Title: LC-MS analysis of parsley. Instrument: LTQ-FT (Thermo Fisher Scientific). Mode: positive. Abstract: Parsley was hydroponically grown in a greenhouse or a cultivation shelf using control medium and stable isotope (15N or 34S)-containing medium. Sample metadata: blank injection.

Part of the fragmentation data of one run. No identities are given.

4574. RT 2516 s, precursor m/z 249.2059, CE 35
- 101.098(3)
- 114.927(30)
- 116.955(13)
- 133.176(1)
- 138.998(2)
- 173.031(100)
- 174.992(9)
- 189.125(3)
- 193.143(3)
- 203.223(2)
- 208.034(2)
- 220.958(3)
- 231.076(19)
- 232.216(2)
- 237.011(2)

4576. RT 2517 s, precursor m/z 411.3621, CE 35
- 119.059(4)
- 130.929(6)
- 141.174(5)
- 145.113(4)
- 147.054(5)
- 149.189(7)
- 156.877(15)
- 163.145(15)
- 175.082(9)
- 183.031(10)
- 201.243(6)
- 215.166(9)
- 249.165(8)
- 253.296(14)
- 271.046(15)
- 310.324(6)
- 327.188(9)
- 330.132(5)
- 351.433(4)
- 369.890(19)
- 375.314(9)
- 383.146(7)
- 387.740(17)
- 389.931(5)
- 390.713(9)
- 393.466(100)
- 394.283(19)
- 396.027(20)

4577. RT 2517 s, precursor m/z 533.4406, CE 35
- 232.888(24)
- 282.257(20)
- 296.236(22)
- 297.681(15)
- 341.036(14)
- 393.776(24)
- 420.852(17)
- 480.174(24)
- 490.919(29)
- 491.772(24)
- 502.585(52)
- 503.734(25)
- 505.189(29)
- 516.201(100)

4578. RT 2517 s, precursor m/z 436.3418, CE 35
- 145.055(6)
- 176.974(6)
- 238.215(4)
- 278.909(6)
- 283.292(8)
- 319.338(10)
- 351.395(7)
- 382.969(7)
- 391.355(47)
- 392.178(100)
- 393.369(10)
- 398.434(12)
- 399.439(8)
- 418.792(5)
- 419.396(20)
- 420.361(11)
- 427.430(12)
- 429.688(5)

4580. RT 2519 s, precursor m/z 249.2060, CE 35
- 97.007(1)
- 100.881(3)
- 114.888(26)
- 116.953(8)
- 118.130(1)
- 133.003(1)
- 139.044(2)
- 143.035(1)
- 173.006(100)
- 174.991(14)
- 183.925(1)
- 186.858(1)
- 193.156(1)
- 203.254(6)
- 208.006(3)
- 221.147(4)
- 227.991(4)
- 231.131(16)
- 239.888(1)

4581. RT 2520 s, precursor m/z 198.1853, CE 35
- 66.939(16)
- 68.922(43)
- 70.941(7)
- 71.976(19)
- 78.968(15)
- 80.943(57)
- 82.899(100)
- 84.879(14)
- 85.934(15)
- 93.024(27)
- 95.001(42)
- 96.994(91)
- 98.004(6)
- 99.983(25)
- 107.032(78)
- 109.003(13)
- 111.002(41)
- 114.011(16)
- 120.956(52)
- 122.888(6)
- 123.895(6)
- 125.053(13)
- 128.111(19)
- 156.165(11)
- 156.961(12)
- 163.150(10)
- 180.130(19)
- 181.191(7)

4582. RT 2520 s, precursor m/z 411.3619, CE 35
- 123.070(5)
- 144.996(5)
- 155.038(11)
- 156.994(38)
- 163.099(5)
- 174.831(11)
- 177.078(9)
- 189.055(6)
- 201.225(6)
- 202.944(7)
- 209.097(8)
- 211.177(16)
- 212.987(5)
- 225.034(6)
- 231.151(5)
- 243.160(12)
- 271.308(9)
- 285.214(12)
- 287.323(13)
- 337.857(21)
- 351.656(10)
- 364.876(5)
- 367.372(8)
- 369.832(10)
- 383.472(20)
- 392.186(5)
- 393.480(100)
- 396.097(7)

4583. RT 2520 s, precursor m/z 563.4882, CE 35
- 245.087(23)
- 313.166(74)
- 325.653(76)
- 391.393(22)
- 441.500(32)
- 525.023(32)
- 544.796(100)
- 545.704(50)
- 546.539(23)

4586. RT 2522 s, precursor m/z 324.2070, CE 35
- 212.158(3)
- 268.155(100)

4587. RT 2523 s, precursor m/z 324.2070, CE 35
- 212.110(4)
- 268.113(100)
- 269.174(44)
- 283.836(1)
- 307.294(2)

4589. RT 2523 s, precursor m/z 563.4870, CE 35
- 254.127(22)
- 255.179(100)
- 283.018(18)
- 313.295(85)
- 333.211(30)
- 382.173(18)
- 465.386(22)
- 482.764(60)
- 522.872(26)
- 535.157(22)
- 545.734(32)
- 548.171(22)
- 561.012(18)

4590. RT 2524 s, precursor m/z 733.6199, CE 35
- 322.826(47)
- 627.356(85)
- 667.039(41)
- 689.031(100)
- 693.438(71)

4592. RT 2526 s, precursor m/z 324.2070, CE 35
- 212.172(3)
- 268.162(100)

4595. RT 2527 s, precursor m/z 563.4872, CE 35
- 255.221(84)
- 313.269(45)
- 344.264(19)
- 407.241(21)
- 414.949(29)
- 422.700(23)
- 428.427(25)
- 518.149(52)
- 522.150(31)
- 544.997(100)
- 545.658(23)

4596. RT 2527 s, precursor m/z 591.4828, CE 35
- 221.176(8)
- 265.148(9)
- 294.082(14)
- 309.348(100)
- 370.766(5)
- 487.490(7)
- 560.587(11)
- 570.557(19)
- 573.635(10)
- 579.868(26)

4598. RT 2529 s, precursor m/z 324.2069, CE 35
- 212.141(3)
- 268.126(100)

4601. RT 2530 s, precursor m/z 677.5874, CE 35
- 369.274(100)
- 551.014(86)
- 616.440(58)
- 654.124(100)
- 657.645(86)

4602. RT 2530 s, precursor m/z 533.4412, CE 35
- 264.919(57)
- 296.093(69)
- 413.425(69)
- 418.850(57)
- 497.448(92)
- 516.741(100)

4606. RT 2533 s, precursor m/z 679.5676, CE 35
- 309.360(42)
- 312.050(34)
- 313.036(34)
- 329.058(47)
- 487.511(99)
- 503.587(31)
- 504.468(31)
- 597.978(32)
- 609.387(88)
- 631.115(44)
- 637.457(42)
- 642.211(61)
- 651.016(28)
- 659.078(100)
- 679.562(47)

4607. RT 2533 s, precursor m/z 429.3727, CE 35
- 142.091(9)
- 144.040(11)
- 189.054(17)
- 193.144(9)
- 201.015(13)
- 204.961(23)
- 211.153(9)
- 217.148(25)
- 229.257(10)
- 242.099(9)
- 255.297(9)
- 261.255(19)
- 289.196(19)
- 299.104(10)
- 301.086(13)
- 309.096(7)
- 321.106(10)
- 345.108(18)
- 348.977(9)
- 357.166(15)
- 371.416(26)
- 372.298(12)
- 382.845(16)
- 385.088(12)
- 401.031(17)
- 410.973(100)
- 417.923(15)
- 420.117(9)

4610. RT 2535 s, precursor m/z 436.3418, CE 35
- 148.813(2)
- 177.993(2)
- 241.146(4)
- 279.265(2)
- 334.245(2)
- 355.167(3)
- 362.248(3)
- 364.170(3)
- 373.087(3)
- 388.152(3)
- 390.478(14)
- 391.127(100)
- 398.076(5)
- 399.930(2)
- 417.653(3)
- 426.706(2)

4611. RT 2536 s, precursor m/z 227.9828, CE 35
- 94.966(1)
- 101.090(1)
- 109.059(2)
- 110.974(1)
- 122.993(1)
- 126.925(1)
- 128.984(1)
- 135.055(2)
- 167.139(2)
- 168.050(1)
- 168.945(3)
- 171.143(1)
- 175.179(1)
- 186.938(100)
- 199.001(2)
- 200.103(2)
- 209.162(6)
- 210.073(4)
- 211.186(1)

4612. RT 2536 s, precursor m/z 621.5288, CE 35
- 259.899(16)
- 309.085(21)
- 313.309(49)
- 353.406(21)
- 371.134(52)
- 559.350(25)
- 568.480(40)
- 577.723(21)
- 579.979(86)
- 589.553(21)
- 593.978(36)
- 601.001(25)
- 603.537(100)

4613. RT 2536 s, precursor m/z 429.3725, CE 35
- 131.140(4)
- 154.059(7)
- 162.856(9)
- 175.016(5)
- 203.233(5)
- 221.155(6)
- 229.022(7)
- 235.118(16)
- 247.135(13)
- 257.025(4)
- 285.310(8)
- 289.197(12)
- 301.198(7)
- 327.115(11)
- 358.887(12)
- 369.364(13)
- 383.464(16)
- 386.148(5)
- 388.472(13)
- 393.414(42)
- 394.058(7)
- 397.934(11)
- 402.302(8)
- 411.443(100)

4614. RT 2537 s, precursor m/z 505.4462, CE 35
- 196.903(28)
- 233.149(50)
- 255.105(23)
- 283.226(55)
- 313.113(100)
- 313.802(28)
- 401.206(40)
- 402.013(31)
- 407.382(48)
- 423.938(26)
- 430.190(35)
- 459.292(23)
- 487.444(23)
- 490.884(50)
- 493.318(29)

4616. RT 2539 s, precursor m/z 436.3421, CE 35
- 174.875(2)
- 179.039(3)
- 183.097(3)
- 194.948(1)
- 278.786(2)
- 285.305(2)
- 288.254(2)
- 291.319(2)
- 331.113(6)
- 348.353(2)
- 373.232(2)
- 377.458(1)
- 391.045(100)
- 392.914(2)
- 405.312(1)
- 411.240(1)
- 415.753(2)
- 417.473(2)
- 418.341(15)
- 419.234(4)

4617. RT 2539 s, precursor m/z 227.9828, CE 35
- 169.198(1)
- 185.092(1)
- 186.874(100)
- 191.218(2)
- 200.098(2)
- 205.022(2)
- 209.081(6)
- 210.105(7)
- 219.044(1)

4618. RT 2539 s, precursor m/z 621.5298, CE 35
- 243.096(18)
- 255.267(18)
- 267.329(11)
- 525.990(23)
- 548.237(100)
- 549.157(20)
- 577.897(21)
- 593.351(41)

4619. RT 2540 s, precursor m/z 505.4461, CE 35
- 213.091(34)
- 218.774(23)
- 311.375(55)
- 313.253(100)
- 389.294(27)
- 403.453(40)
- 424.974(20)
- 447.180(40)
- 473.055(27)
- 487.341(53)

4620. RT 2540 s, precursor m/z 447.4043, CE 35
- 162.981(10)
- 169.203(10)
- 255.104(54)
- 313.323(10)
- 380.733(9)
- 384.379(8)
- 401.117(14)
- 404.431(10)
- 419.516(19)
- 429.297(100)
- 429.930(5)
- 431.031(27)
- 432.402(10)
- 440.936(9)

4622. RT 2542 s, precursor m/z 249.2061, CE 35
- 96.953(2)
- 114.873(37)
- 117.029(11)
- 125.061(1)
- 173.025(100)
- 174.963(11)
- 179.169(2)
- 191.092(2)
- 193.105(3)
- 203.137(2)
- 221.060(5)
- 225.902(1)
- 228.789(2)
- 231.093(13)
- 237.093(1)

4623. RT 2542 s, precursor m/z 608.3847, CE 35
- 221.025(2)
- 254.265(3)
- 313.000(4)
- 353.410(3)
- 396.884(1)
- 503.087(2)
- 553.247(2)
- 554.405(1)
- 562.545(2)
- 570.173(2)
- 573.451(1)
- 588.600(1)
- 590.651(14)
- 591.321(100)

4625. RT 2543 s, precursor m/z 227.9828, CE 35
- 168.985(1)
- 170.099(1)
- 181.203(1)
- 186.940(100)
- 209.141(9)
- 210.118(2)
- 219.089(2)

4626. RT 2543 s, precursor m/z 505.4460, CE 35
- 196.771(23)
- 228.107(23)
- 254.887(62)
- 283.087(25)
- 310.226(16)
- 313.094(20)
- 371.456(73)
- 428.039(100)
- 449.504(25)
- 460.359(22)
- 481.474(18)
- 486.841(60)
- 487.504(80)
- 488.130(35)
- 497.180(39)

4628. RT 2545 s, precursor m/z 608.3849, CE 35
- 220.979(2)
- 327.170(1)
- 353.309(3)
- 459.467(2)
- 547.393(2)
- 573.470(1)
- 585.002(1)
- 585.889(2)
- 587.971(2)
- 591.335(100)
- 599.590(2)

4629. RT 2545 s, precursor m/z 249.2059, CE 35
- 100.910(3)
- 114.914(32)
- 116.987(7)
- 121.919(1)
- 133.045(2)
- 161.072(2)
- 172.966(100)
- 174.912(5)
- 193.077(5)
- 205.042(3)
- 205.853(1)
- 208.071(5)
- 221.265(3)
- 228.816(1)
- 231.089(17)
- 240.245(2)

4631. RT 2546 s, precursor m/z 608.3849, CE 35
- 308.269(2)
- 309.279(5)
- 310.328(5)
- 352.328(3)
- 367.353(3)
- 370.830(3)
- 447.427(1)
- 459.517(1)
- 470.425(2)
- 501.347(2)
- 546.721(3)
- 553.814(1)
- 590.705(4)
- 591.315(35)
- 592.384(100)
- 599.432(3)

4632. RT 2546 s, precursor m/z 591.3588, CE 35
- 177.011(15)
- 232.955(7)
- 309.357(100)
- 371.656(10)
- 398.857(5)
- 533.031(6)
- 545.134(5)
- 546.907(7)
- 547.649(7)
- 573.900(20)

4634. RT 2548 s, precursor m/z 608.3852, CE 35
- 265.205(2)
- 309.299(1)
- 397.401(1)
- 563.807(1)
- 591.359(100)
- 596.915(1)

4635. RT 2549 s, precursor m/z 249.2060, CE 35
- 95.133(1)
- 101.055(4)
- 114.875(33)
- 116.891(13)
- 130.133(1)
- 132.856(1)
- 134.849(2)
- 161.068(1)
- 165.961(2)
- 172.983(100)
- 175.013(8)
- 179.120(1)
- 190.838(2)
- 193.136(5)
- 205.090(1)
- 206.876(1)
- 207.939(1)
- 208.756(2)
- 221.188(3)
- 229.086(1)
- 231.075(22)
- 239.820(2)

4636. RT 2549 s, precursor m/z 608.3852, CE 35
- 283.339(10)
- 297.112(3)
- 309.252(3)
- 313.236(3)
- 337.205(2)
- 389.347(3)
- 398.116(3)
- 441.094(2)
- 450.108(2)
- 479.059(5)
- 520.508(2)
- 535.129(2)
- 544.124(5)
- 563.067(2)
- 573.333(2)
- 588.602(3)
- 591.314(32)
- 592.398(100)
- 597.762(5)

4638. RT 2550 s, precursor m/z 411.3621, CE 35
- 128.013(6)
- 129.026(11)
- 134.995(7)
- 137.099(5)
- 146.907(6)
- 159.121(5)
- 165.169(4)
- 199.013(4)
- 201.226(8)
- 210.904(7)
- 227.171(4)
- 239.097(7)
- 240.060(8)
- 253.155(19)
- 257.315(7)
- 281.164(11)
- 295.268(12)
- 301.285(4)
- 309.280(19)
- 327.375(10)
- 348.851(9)
- 351.216(5)
- 367.430(4)
- 372.346(6)
- 383.300(6)
- 393.404(100)
- 394.332(7)
- 401.686(4)

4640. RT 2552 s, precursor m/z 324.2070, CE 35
- 212.118(4)
- 268.170(100)

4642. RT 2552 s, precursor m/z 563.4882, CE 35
- 233.126(16)
- 254.921(13)
- 289.153(11)
- 297.202(16)
- 313.091(100)
- 369.125(25)
- 389.130(14)
- 448.972(13)
- 455.207(14)
- 489.169(54)
- 545.654(34)
- 546.468(16)

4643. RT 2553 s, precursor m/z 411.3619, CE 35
- 116.986(6)
- 149.114(34)
- 157.083(34)
- 177.191(16)
- 187.011(15)
- 198.099(12)
- 207.174(7)
- 217.260(6)
- 245.131(10)
- 271.120(15)
- 321.264(7)
- 322.938(11)
- 327.406(8)
- 329.180(9)
- 331.238(6)
- 353.172(10)
- 365.252(18)
- 393.471(100)

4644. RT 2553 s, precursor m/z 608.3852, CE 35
- 222.090(6)
- 283.311(5)
- 310.336(5)
- 318.162(6)
- 355.336(9)
- 367.265(5)
- 511.740(5)
- 519.708(5)
- 563.540(5)
- 571.393(6)
- 572.894(8)
- 580.843(6)
- 590.332(5)
- 591.111(44)
- 592.323(100)

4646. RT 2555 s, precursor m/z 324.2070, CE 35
- 212.081(3)
- 268.190(100)

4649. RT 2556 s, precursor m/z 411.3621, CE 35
- 121.000(6)
- 142.177(9)
- 145.106(21)
- 157.108(23)
- 159.074(5)
- 165.108(5)
- 168.934(5)
- 176.078(5)
- 176.975(13)
- 191.075(8)
- 201.080(15)
- 239.083(5)
- 253.294(8)
- 257.150(11)
- 271.266(12)
- 273.316(5)
- 279.289(4)
- 281.064(5)
- 299.291(9)
- 313.349(9)
- 327.171(6)
- 340.127(4)
- 369.838(18)
- 383.711(9)
- 393.404(100)
- 395.308(10)

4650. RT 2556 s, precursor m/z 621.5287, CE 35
- 233.108(28)
- 313.315(25)
- 335.996(23)
- 503.236(17)
- 563.888(16)
- 603.565(100)
- 611.765(43)

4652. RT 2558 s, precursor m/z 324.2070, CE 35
- 212.136(3)
- 268.234(100)

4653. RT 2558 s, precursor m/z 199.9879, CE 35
- 68.948(2)
- 80.991(1)
- 98.034(2)
- 122.001(2)
- 153.964(1)
- 158.869(100)
- 171.073(1)
- 172.062(1)
- 182.017(3)
- 183.014(1)
